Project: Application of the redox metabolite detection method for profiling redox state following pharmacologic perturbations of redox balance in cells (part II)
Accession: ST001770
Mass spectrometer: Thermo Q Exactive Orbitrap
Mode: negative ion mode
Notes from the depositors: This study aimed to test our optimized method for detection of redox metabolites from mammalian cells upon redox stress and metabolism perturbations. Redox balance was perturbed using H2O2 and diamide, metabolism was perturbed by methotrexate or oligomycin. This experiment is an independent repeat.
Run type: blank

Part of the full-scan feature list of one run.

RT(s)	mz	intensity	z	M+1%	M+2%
5	246.898	1.3e4	-	-	-
6	105.936	2.6e4	-	-	-
6	115.007	2.5e4	-	-	-
6	337.050	2.1e4	-	-	-
6	213.150	2.0e4	-	-	-
6	93.018	1.7e4	-	-	-
6	311.296	1.4e4	-	-	-
8	151.077	2.5e4	-	-	-
8	156.067	2.1e4	-	-	-
8	245.875	2.0e4	-	-	-
8	126.020	2.0e4	-	-	-
8	379.882	1.6e4	-	-	-
8	93.001	1.6e4	-	-	-
8	230.155	1.5e4	-	-	-
9	101.981	2.4e4	-	-	-
9	278.828	2.2e4	-	-	-
9	213.143	2.0e4	-	-	-
9	505.209	1.9e4	-	-	-
9	242.104	1.6e4	-	-	-
9	297.280	1.6e4	-	-	-
9	347.988	1.5e4	-	-	-
9	300.841	1.5e4	-	-	-
9	445.318	1.4e4	-	-	-
9	367.359	1.4e4	-	-	-
9	381.028	1.3e4	-	-	-
11	327.954	2.5e4	-	-	-
11	185.046	2.0e4	-	-	-
11	179.903	1.6e4	-	-	-
11	311.296	1.5e4	-	-	-
12	141.056	2.6e4	-	-	-
12	123.009	2.2e4	-	-	-
12	111.045	2.1e4	-	-	-
12	166.041	2.0e4	-	-	-
12	346.056	1.8e4	-	-	-
12	290.902	1.6e4	-	-	-
12	325.157	1.4e4	-	-	-
14	327.986	2.1e4	-	-	-
14	127.004	2.1e4	-	-	-
14	262.908	2.0e4	-	-	-
14	251.165	1.6e4	-	-	-
